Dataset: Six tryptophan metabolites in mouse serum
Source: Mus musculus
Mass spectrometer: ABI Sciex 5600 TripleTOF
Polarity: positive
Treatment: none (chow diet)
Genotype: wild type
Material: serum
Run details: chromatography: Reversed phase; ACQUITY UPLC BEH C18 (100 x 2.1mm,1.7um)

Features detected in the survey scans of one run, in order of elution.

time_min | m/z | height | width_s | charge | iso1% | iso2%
15.15 | 824.570 | 1.5e3 | 16 | - | - | -
15.15 | 798.561 | 1.5e3 | 28 | - | - | -
15.15 | 397.384 | 1.3e3 | 26 | - | - | -
15.15 | 765.016 | 1.2e3 | 34 | - | - | -
15.15 | 767.999 | 1.2e3 | 21 | - | - | -
15.15 | 626.404 | 1.1e3 | 18 | - | - | -
15.15 | 850.586 | 1.1e3 | 31 | - | - | -
15.15 | 800.577 | 1.1e3 | 36 | - | - | -
15.15 | 742.563 | 1.0e3 | 23 | - | - | -
15.15 | 801.576 | 1.0e3 | 23 | - | - | -
15.15 | 788.553 | 8.8e2 | 16 | - | - | -
15.15 | 850.535 | 8.3e2 | 44 | - | - | -
15.15 | 890.564 | 8.3e2 | 31 | - | - | -
15.15 | 354.185 | 8.1e2 | 23 | - | - | -
15.15 | 446.371 | 8.1e2 | 47 | - | - | -
15.15 | 898.576 | 7.5e2 | 26 | - | - | -
15.15 | 867.575 | 6.7e2 | 26 | - | - | -
15.20 | 787.513 | 1.7e3 | 39 | - | - | -
15.20 | 768.547 | 1.7e3 | 23 | - | - | -
15.20 | 647.939 | 1.5e3 | 23 | - | - | -
15.20 | 880.565 | 1.4e3 | 21 | 1 | 78 | -
15.20 | 745.985 | 1.4e3 | 10 | - | - | -
15.20 | 816.543 | 1.3e3 | 26 | - | - | -
15.20 | 634.406 | 1.3e3 | 39 | - | - | -
15.20 | 838.565 | 1.2e3 | 21 | - | - | -
15.20 | 788.607 | 1.2e3 | 28 | - | - | -
15.20 | 848.562 | 1.1e3 | 57 | - | - | -
15.20 | 609.399 | 1.0e3 | 31 | - | - | -
15.20 | 321.240 | 9.8e2 | 28 | - | - | -
15.20 | 649.430 | 9.8e2 | 10 | - | - | -
15.20 | 650.923 | 8.7e2 | 23 | - | - | -
15.20 | 621.390 | 7.0e2 | 13 | - | - | -
15.20 | 693.447 | 6.8e2 | 16 | - | - | -
15.20 | 752.508 | 5.9e2 | 23 | - | - | -
15.24 | 824.577 | 1.4e3 | 21 | - | - | -
15.24 | 840.575 | 1.0e3 | 23 | - | - | -
15.24 | 607.394 | 7.4e2 | 26 | - | - | -
15.24 | 397.184 | 6.2e2 | 21 | - | - | -
15.28 | 874.583 | 1.7e3 | 49 | - | - | -
15.28 | 628.407 | 1.4e3 | 18 | 2 | 64 | -
15.28 | 639.428 | 1.3e3 | 28 | - | - | -
15.28 | 530.870 | 9.1e2 | 10 | 2 | 83 | -
15.28 | 720.988 | 8.9e2 | 21 | 2 | 106 | -
15.33 | 675.440 | 1.5e3 | 18 | - | - | -
15.33 | 834.529 | 9.4e2 | 16 | - | - | -
15.37 | 606.395 | 8.8e2 | 28 | - | - | -
15.37 | 698.974 | 8.6e2 | 28 | - | - | -
15.41 | 796.563 | 1.3e3 | 16 | - | - | -
15.45 | 289.648 | 2.0e3 | 8 | - | - | -
15.45 | 800.570 | 1.3e3 | 23 | - | - | -
15.45 | 706.461 | 1.2e3 | 41 | - | - | -
15.45 | 690.460 | 9.1e2 | 23 | - | - | -
15.45 | 350.293 | 5.9e2 | 26 | - | - | -
15.50 | 432.747 | 2.3e3 | 21 | - | - | -
15.50 | 743.001 | 2.2e3 | 13 | - | - | -
15.50 | 422.761 | 2.0e3 | 23 | - | - | -
15.50 | 810.584 | 1.9e3 | 28 | - | - | -
15.50 | 862.546 | 1.7e3 | 16 | - | - | -
15.50 | 905.559 | 1.5e3 | 21 | - | - | -
15.50 | 728.577 | 1.4e3 | 21 | - | - | -
15.50 | 617.411 | 9.1e2 | 26 | - | - | -
15.50 | 789.661 | 8.2e2 | 18 | - | - | -
15.50 | 707.597 | 7.8e2 | 23 | - | - | -
15.50 | 84.994 | 7.7e2 | 26 | - | - | -
15.50 | 126.961 | 6.6e2 | 23 | - | - | -
15.54 | 754.582 | 2.3e3 | 10 | 1 | 61 | -
15.54 | 570.278 | 2.3e3 | 18 | - | - | -
15.54 | 423.262 | 2.3e3 | 18 | - | - | -
15.54 | 469.364 | 2.2e3 | 21 | - | - | -
15.54 | 723.469 | 2.2e3 | 28 | - | - | -
15.54 | 699.467 | 2.1e3 | 16 | - | - | -
15.54 | 674.438 | 2.0e3 | 31 | - | - | -
15.54 | 663.442 | 2.0e3 | 13 | - | - | -
15.54 | 834.587 | 1.9e3 | 23 | - | - | -
15.54 | 319.161 | 1.9e3 | 13 | - | - | -
15.54 | 679.434 | 1.8e3 | 39 | - | - | -
15.54 | 782.646 | 1.6e3 | 13 | - | - | -
15.54 | 634.480 | 1.6e3 | 21 | - | - | -
15.54 | 595.406 | 1.4e3 | 16 | - | - | -
15.54 | 418.740 | 1.4e3 | 28 | 2 | 55 | -
15.54 | 575.386 | 1.4e3 | 26 | - | - | -
15.54 | 430.747 | 1.3e3 | 36 | - | - | -
15.54 | 603.917 | 1.3e3 | 26 | 2 | 114 | -
15.54 | 359.152 | 1.2e3 | 16 | - | - | -
15.54 | 573.385 | 1.2e3 | 21 | - | - | -
15.54 | 752.514 | 1.2e3 | 23 | - | - | -
15.54 | 624.506 | 1.2e3 | 13 | - | - | -
15.54 | 732.446 | 1.2e3 | 31 | - | - | -
15.54 | 551.502 | 1.0e3 | 23 | - | - | -
15.54 | 712.477 | 9.7e2 | 31 | - | - | -
15.54 | 483.369 | 9.6e2 | 16 | - | - | -
15.54 | 820.524 | 8.8e2 | 57 | - | - | -
15.54 | 810.532 | 8.3e2 | 28 | - | - | -
15.54 | 420.245 | 6.7e2 | 26 | - | - | -
15.58 | 310.310 | 2.3e3 | 16 | 1 | 25 | -
15.58 | 812.538 | 2.0e3 | 49 | - | - | -
15.63 | 584.381 | 1.0e3 | 23 | - | - | -
15.63 | 467.372 | 6.7e2 | 28 | - | - | -
15.63 | 443.332 | 6.1e2 | 21 | - | - | -
15.67 | 445.367 | 1.9e3 | 49 | - | - | -
15.67 | 353.298 | 1.3e3 | 28 | - | - | -
15.67 | 753.583 | 8.6e2 | 26 | - | - | -
15.67 | 503.334 | 7.3e2 | 23 | - | - | -
15.71 | 357.301 | 2.2e3 | 78 | 2 | 52 | -
15.71 | 429.319 | 2.1e3 | 13 | - | - | -
15.71 | 385.292 | 1.8e3 | 10 | - | - | -
15.71 | 718.593 | 9.4e2 | 49 | - | - | -
15.71 | 336.780 | 8.8e2 | 18 | - | - | -
15.71 | 682.560 | 5.8e2 | 13 | - | - | -
15.76 | 891.814 | 1.0e3 | 41 | - | - | -
15.76 | 655.451 | 5.0e2 | 10 | - | - | -
15.80 | 693.431 | 1.5e3 | 23 | - | - | -
15.84 | 594.794 | 2.3e3 | 8 | - | - | -
15.89 | 799.557 | 1.9e3 | 21 | - | - | -
15.93 | 626.295 | 2.3e3 | 10 | - | - | -
15.93 | 879.547 | 2.2e3 | 13 | - | - | -
15.93 | 687.446 | 2.1e3 | 18 | - | - | -
15.93 | 838.554 | 1.9e3 | 70 | - | - | -
15.93 | 662.433 | 1.8e3 | 16 | - | - | -
15.93 | 694.431 | 1.7e3 | 21 | 2 | 50 | -
15.93 | 692.428 | 1.5e3 | 16 | - | - | -
15.93 | 814.570 | 1.0e3 | 26 | - | - | -
15.93 | 684.448 | 9.5e2 | 26 | - | - | -
15.97 | 677.458 | 2.2e3 | 21 | - | - | -
15.97 | 874.581 | 1.7e3 | 13 | - | - | -
15.97 | 835.533 | 1.6e3 | 10 | - | - | -
15.97 | 869.535 | 1.3e3 | 80 | - | - | -
15.97 | 835.587 | 1.3e3 | 21 | - | - | -
16.02 | 752.460 | 1.7e3 | 13 | - | - | -
16.02 | 544.339 | 1.7e3 | 31 | - | - | -
16.02 | 864.559 | 1.5e3 | 21 | - | - | -
16.02 | 712.543 | 1.4e3 | 28 | - | - | -
16.02 | 820.584 | 1.4e3 | 28 | - | - | -
16.02 | 283.263 | 1.3e3 | 8 | - | - | -
16.02 | 570.279 | 8.7e2 | 16 | - | - | -
16.02 | 722.468 | 6.8e2 | 18 | - | - | -
16.02 | 350.296 | 4.8e2 | 18 | - | - | -
16.06 | 431.748 | 1.9e3 | 18 | - | - | -
16.06 | 727.572 | 1.6e3 | 21 | - | - | -
16.06 | 785.580 | 9.6e2 | 34 | - | - | -
16.06 | 53.013 | 5.8e2 | 21 | - | - | -
16.06 | 817.554 | 5.7e2 | 10 | - | - | -
16.10 | 580.431 | 1.5e3 | 10 | - | - | -
16.10 | 522.353 | 8.4e2 | 67 | - | - | -
16.15 | 690.433 | 1.4e3 | 16 | - | - | -
16.15 | 403.315 | 6.1e2 | 34 | - | - | -
16.15 | 228.194 | 5.3e2 | 21 | - | - | -
16.19 | 692.451 | 8.7e2 | 18 | - | - | -
16.19 | 680.451 | 7.5e2 | 28 | - | - | -
16.19 | 765.620 | 4.9e2 | 13 | - | - | -
16.23 | 809.526 | 8.5e2 | 21 | - | - | -
16.23 | 433.247 | 5.3e2 | 18 | - | - | -
16.27 | 309.278 | 1.0e3 | 13 | - | - | -
16.27 | 623.407 | 5.7e2 | 21 | - | - | -
16.27 | 705.985 | 4.8e2 | 13 | - | - | -
16.32 | 767.545 | 1.7e3 | 21 | - | - | -
16.32 | 333.150 | 1.6e3 | 8 | - | - | -
16.32 | 772.563 | 1.5e3 | 23 | - | - | -
16.32 | 788.520 | 9.8e2 | 23 | - | - | -
16.32 | 805.029 | 8.9e2 | 28 | - | - | -
16.32 | 752.507 | 7.8e2 | 26 | - | - | -
16.32 | 714.467 | 6.9e2 | 26 | - | - | -
16.36 | 776.524 | 1.4e3 | 18 | 1 | 54 | -
16.36 | 844.540 | 1.2e3 | 41 | - | - | -
16.36 | 802.596 | 1.2e3 | 18 | - | - | -
16.36 | 815.572 | 1.1e3 | 23 | - | - | -
16.36 | 423.262 | 9.4e2 | 28 | - | - | -
16.36 | 793.552 | 8.7e2 | 13 | - | - | -
16.36 | 834.529 | 7.3e2 | 26 | - | - | -
16.36 | 810.021 | 7.2e2 | 34 | - | - | -
16.36 | 291.268 | 7.2e2 | 13 | - | - | -
16.36 | 695.453 | 6.9e2 | 47 | - | - | -
16.36 | 746.460 | 6.7e2 | 21 | - | - | -
16.36 | 479.333 | 5.4e2 | 21 | - | - | -
16.36 | 747.558 | 5.0e2 | 16 | - | - | -
16.36 | 731.471 | 5.0e2 | 26 | - | - | -
16.36 | 98.960 | 4.6e2 | 28 | - | - | -
16.36 | 243.884 | 4.4e2 | 18 | - | - | -
16.40 | 744.479 | 1.1e3 | 44 | - | - | -
16.40 | 797.520 | 9.7e2 | 39 | - | - | -
16.40 | 739.509 | 9.5e2 | 16 | - | - | -
16.40 | 823.592 | 4.2e2 | 23 | - | - | -
16.45 | 723.556 | 7.4e2 | 26 | - | - | -
16.45 | 361.167 | 7.3e2 | 28 | - | - | -
16.45 | 829.048 | 6.8e2 | 21 | - | - | -
16.45 | 840.636 | 6.6e2 | 23 | - | - | -
16.45 | 841.567 | 4.6e2 | 13 | - | - | -
16.49 | 532.372 | 2.1e3 | 10 | - | - | -
16.49 | 664.420 | 1.5e3 | 16 | - | - | -
16.49 | 351.289 | 1.1e3 | 21 | - | - | -
16.49 | 782.645 | 9.6e2 | 39 | - | - | -
16.49 | 406.740 | 8.6e2 | 36 | - | - | -
16.49 | 666.433 | 8.2e2 | 31 | - | - | -
16.49 | 397.183 | 7.7e2 | 65 | - | - | -
16.49 | 213.110 | 5.0e2 | 21 | - | - | -
16.53 | 804.029 | 1.2e3 | 28 | - | - | -
16.53 | 446.370 | 4.3e2 | 26 | - | - | -
16.58 | 775.602 | 9.9e2 | 39 | - | - | -
16.58 | 801.587 | 9.3e2 | 36 | - | - | -
16.58 | 521.345 | 5.5e2 | 26 | - | - | -
